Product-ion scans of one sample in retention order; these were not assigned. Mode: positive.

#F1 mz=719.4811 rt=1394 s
m=719.483;h=100 | m=273.252;h=5 | m=134.102;h=5 | m=409.258;h=4 | m=217.196;h=4

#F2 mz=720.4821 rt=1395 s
m=720.488;h=100 | m=431.231;h=4 | m=145.113;h=4

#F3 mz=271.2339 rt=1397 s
m=109.100;h=100 | m=229.194;h=95 | m=135.114;h=93 | m=133.099;h=86 | m=145.101;h=77 | m=187.145;h=73 | m=95.085;h=73 | m=228.185;h=73 | m=105.069;h=66 | m=215.176;h=64

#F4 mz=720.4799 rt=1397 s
m=720.487;h=100 | m=431.238;h=5 | m=417.267;h=4 | m=394.275;h=3 | m=718.135;h=3

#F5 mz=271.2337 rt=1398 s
m=228.190;h=100 | m=81.068;h=93 | m=215.180;h=92 | m=145.099;h=90 | m=229.192;h=76 | m=121.101;h=74 | m=187.148;h=71 | m=95.085;h=70 | m=109.103;h=66 | m=133.099;h=66

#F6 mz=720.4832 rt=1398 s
m=720.485;h=100 | m=431.239;h=4 | m=685.579;h=3

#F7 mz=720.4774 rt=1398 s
m=720.485;h=100 | m=718.529;h=6 | m=431.229;h=5 | m=718.386;h=4 | m=691.612;h=4

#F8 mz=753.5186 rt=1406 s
m=753.523;h=100 | m=307.295;h=5

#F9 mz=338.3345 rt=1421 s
m=83.084;h=100 | m=69.069;h=89 | m=97.101;h=78 | m=95.084;h=39 | m=109.101;h=38 | m=81.070;h=38 | m=111.117;h=35 | m=114.092;h=34 | m=71.086;h=30 | m=135.116;h=28

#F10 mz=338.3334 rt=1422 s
m=83.085;h=100 | m=97.100;h=94 | m=69.070;h=71 | m=135.116;h=51 | m=95.085;h=48 | m=114.091;h=44 | m=81.068;h=43 | m=111.114;h=41 | m=71.084;h=38 | m=128.104;h=33

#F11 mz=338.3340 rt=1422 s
m=83.085;h=100 | m=97.101;h=86 | m=69.069;h=63 | m=95.085;h=55 | m=71.085;h=43 | m=100.075;h=41 | m=111.116;h=40 | m=135.117;h=39 | m=81.069;h=33 | m=111.080;h=33

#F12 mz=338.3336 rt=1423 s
m=83.085;h=100 | m=97.101;h=84 | m=69.069;h=69 | m=95.085;h=50 | m=100.075;h=42 | m=81.069;h=42 | m=114.091;h=41 | m=71.085;h=37 | m=111.116;h=36 | m=135.117;h=31

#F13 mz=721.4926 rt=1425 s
m=721.497;h=100 | m=719.463;h=10 | m=719.576;h=5 | m=666.616;h=5 | m=700.904;h=5 | m=273.260;h=4 | m=415.265;h=4

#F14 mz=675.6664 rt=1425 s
m=338.340;h=100 | m=339.340;h=26 | m=321.320;h=12

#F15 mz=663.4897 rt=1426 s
m=663.494;h=100 | m=269.222;h=40 | m=271.241;h=29 | m=287.232;h=27 | m=133.098;h=27 | m=135.115;h=25 | m=645.486;h=19 | m=147.116;h=19 | m=121.101;h=17 | m=95.086;h=17

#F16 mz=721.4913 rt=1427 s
m=721.496;h=100 | m=719.584;h=3 | m=719.479;h=3

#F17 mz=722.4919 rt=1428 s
m=722.499;h=100 | m=720.489;h=10

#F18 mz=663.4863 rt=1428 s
m=663.493;h=100 | m=271.241;h=48 | m=269.227;h=43 | m=135.114;h=34 | m=645.494;h=29 | m=287.240;h=23 | m=149.135;h=22 | m=109.098;h=18 | m=95.087;h=18 | m=147.117;h=17

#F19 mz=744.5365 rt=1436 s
m=271.240;h=100 | m=421.257;h=27 | m=389.230;h=25 | m=272.248;h=22 | m=257.227;h=10 | m=361.231;h=8 | m=390.236;h=7 | m=389.318;h=7 | m=390.333;h=6 | m=371.210;h=6

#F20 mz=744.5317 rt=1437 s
m=271.242;h=100 | m=272.245;h=21 | m=421.252;h=20 | m=389.233;h=17 | m=390.237;h=9 | m=285.230;h=6 | m=215.192;h=5 | m=422.254;h=5 | m=361.307;h=4 | m=286.214;h=4

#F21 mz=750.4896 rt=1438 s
m=750.492;h=100 | m=459.307;h=6 | m=121.106;h=5 | m=375.225;h=5 | m=461.246;h=5

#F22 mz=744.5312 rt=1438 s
m=271.240;h=100 | m=389.231;h=22 | m=272.241;h=19 | m=421.255;h=17 | m=317.241;h=7 | m=215.181;h=7 | m=361.226;h=7 | m=390.227;h=6 | m=422.257;h=6 | m=257.220;h=4

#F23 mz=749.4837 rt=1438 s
m=749.487;h=100 | m=461.246;h=2 | m=662.835;h=2 | m=272.234;h=2

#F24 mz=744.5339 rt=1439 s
m=271.240;h=100 | m=421.257;h=19 | m=272.244;h=18 | m=389.232;h=17 | m=422.262;h=7 | m=390.227;h=5 | m=317.245;h=5 | m=133.098;h=5 | m=215.180;h=4

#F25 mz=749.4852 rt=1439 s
m=749.492;h=100 | m=702.700;h=2

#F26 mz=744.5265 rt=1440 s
m=271.241;h=100 | m=389.228;h=22 | m=421.258;h=22 | m=272.248;h=20 | m=215.179;h=6 | m=390.235;h=6 | m=257.222;h=5 | m=361.244;h=5 | m=317.241;h=5

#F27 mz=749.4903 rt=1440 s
m=749.490;h=100

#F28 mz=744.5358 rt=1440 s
m=271.240;h=100 | m=389.228;h=22 | m=421.256;h=21 | m=272.245;h=15 | m=422.259;h=7 | m=691.486;h=6 | m=390.234;h=6 | m=317.242;h=4 | m=133.099;h=4 | m=361.233;h=4

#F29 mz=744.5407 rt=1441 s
m=271.241;h=100 | m=421.257;h=23 | m=389.231;h=20 | m=272.245;h=20 | m=390.243;h=6 | m=317.233;h=6 | m=133.099;h=5 | m=691.494;h=5 | m=692.479;h=5 | m=285.214;h=4

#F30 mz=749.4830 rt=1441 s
m=749.494;h=100 | m=272.232;h=4 | m=271.244;h=4

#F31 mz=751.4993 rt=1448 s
m=751.507;h=100 | m=750.479;h=4

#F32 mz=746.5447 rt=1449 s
m=271.240;h=100 | m=272.239;h=15 | m=319.273;h=15 | m=423.270;h=11 | m=391.246;h=9 | m=423.326;h=8 | m=201.159;h=7 | m=320.267;h=6 | m=272.303;h=5 | m=424.288;h=5

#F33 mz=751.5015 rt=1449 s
m=751.500;h=100 | m=749.507;h=4

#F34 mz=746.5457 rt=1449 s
m=271.242;h=100 | m=319.266;h=18 | m=272.246;h=18 | m=391.244;h=12 | m=424.272;h=11 | m=423.263;h=9 | m=423.315;h=5

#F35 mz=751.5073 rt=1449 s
m=751.506;h=100 | m=133.102;h=3

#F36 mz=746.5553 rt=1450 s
m=271.243;h=100 | m=272.245;h=23 | m=319.267;h=22 | m=423.274;h=20 | m=391.237;h=11 | m=391.274;h=10 | m=215.176;h=6 | m=273.260;h=5 | m=693.496;h=5 | m=320.256;h=5

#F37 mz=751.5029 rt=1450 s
m=751.507;h=100 | m=749.503;h=3

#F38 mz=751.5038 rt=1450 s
m=751.510;h=100 | m=751.785;h=4

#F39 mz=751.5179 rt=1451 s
m=751.505;h=100

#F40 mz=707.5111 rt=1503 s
m=707.517;h=100 | m=705.507;h=10 | m=271.247;h=5 | m=417.273;h=5 | m=436.235;h=5 | m=705.596;h=5

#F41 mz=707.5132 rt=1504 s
m=707.516;h=100 | m=417.265;h=7 | m=705.561;h=3

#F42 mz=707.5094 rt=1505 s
m=707.517;h=100 | m=705.511;h=3

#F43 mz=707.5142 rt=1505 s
m=707.521;h=100 | m=417.258;h=3 | m=705.496;h=2

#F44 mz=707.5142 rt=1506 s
m=707.520;h=100 | m=705.496;h=1

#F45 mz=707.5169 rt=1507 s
m=707.520;h=100 | m=417.265;h=3 | m=663.154;h=2

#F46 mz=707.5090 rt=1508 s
m=707.518;h=100 | m=417.287;h=2 | m=147.964;h=2

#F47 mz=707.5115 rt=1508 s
m=707.518;h=100 | m=705.531;h=2

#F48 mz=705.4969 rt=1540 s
m=705.504;h=100 | m=417.225;h=5

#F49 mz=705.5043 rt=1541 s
m=705.500;h=100 | m=417.258;h=3

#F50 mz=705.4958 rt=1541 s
m=705.500;h=100 | m=417.256;h=4 | m=703.505;h=3

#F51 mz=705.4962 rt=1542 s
m=705.502;h=100 | m=417.261;h=4 | m=418.281;h=2 | m=273.240;h=1

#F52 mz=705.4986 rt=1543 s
m=705.500;h=100 | m=417.257;h=4

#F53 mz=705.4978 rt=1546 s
m=705.504;h=100 | m=417.255;h=3 | m=120.354;h=1

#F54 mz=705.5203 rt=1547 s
m=417.254;h=100 | m=331.305;h=34 | m=101.090;h=31 | m=648.599;h=27

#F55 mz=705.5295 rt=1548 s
m=417.253;h=100 | m=703.522;h=41

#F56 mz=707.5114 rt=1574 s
m=707.517;h=100

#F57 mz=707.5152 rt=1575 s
m=707.517;h=100 | m=705.506;h=2 | m=293.223;h=2

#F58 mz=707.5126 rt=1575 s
m=707.520;h=100 | m=499.310;h=2

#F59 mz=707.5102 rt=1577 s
m=707.519;h=100 | m=706.549;h=2

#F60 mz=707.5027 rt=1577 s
m=707.519;h=100 | m=707.848;h=3

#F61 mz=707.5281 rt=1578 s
m=707.518;h=100 | m=399.212;h=2 | m=607.396;h=2 | m=371.835;h=2 | m=679.671;h=2

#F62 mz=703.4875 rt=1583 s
m=703.487;h=100 | m=273.246;h=9

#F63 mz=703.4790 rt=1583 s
m=703.483;h=100

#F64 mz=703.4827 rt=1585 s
m=703.488;h=100 | m=622.954;h=3 | m=161.574;h=3

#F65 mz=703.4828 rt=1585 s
m=703.485;h=100 | m=568.980;h=2

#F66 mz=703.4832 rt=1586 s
m=703.488;h=100 | m=127.002;h=3 | m=273.257;h=2 | m=415.280;h=2

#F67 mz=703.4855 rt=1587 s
m=703.489;h=100 | m=272.266;h=2 | m=126.994;h=2

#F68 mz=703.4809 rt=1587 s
m=703.489;h=100 | m=415.246;h=4 | m=126.995;h=3

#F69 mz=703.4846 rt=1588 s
m=703.490;h=100 | m=415.257;h=2 | m=274.254;h=2

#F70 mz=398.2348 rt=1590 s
m=398.242;h=100 | m=398.382;h=3

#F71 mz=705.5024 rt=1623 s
m=705.506;h=100 | m=101.094;h=4 | m=417.275;h=4

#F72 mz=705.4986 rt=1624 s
m=705.503;h=100 | m=123.106;h=3

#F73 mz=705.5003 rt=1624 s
m=705.502;h=100 | m=314.223;h=3 | m=661.563;h=3

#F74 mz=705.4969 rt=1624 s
m=705.505;h=100 | m=399.247;h=6

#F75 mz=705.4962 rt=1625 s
m=705.504;h=100

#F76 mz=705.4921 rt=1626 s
m=705.501;h=100 | m=417.266;h=3

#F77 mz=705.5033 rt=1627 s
m=705.504;h=100 | m=274.254;h=4

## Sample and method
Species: Eremophila galeata
MS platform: micrOTOF-Q II
Preparation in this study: Leaf material extracted (weight normalised), 50% acetonitrile extract, LC-MS/MS on micrOTOF-Q II, used for feature-based molecular networking.
This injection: material: leaf extract; phylogenetic clade: h11; setting: eremean
Title: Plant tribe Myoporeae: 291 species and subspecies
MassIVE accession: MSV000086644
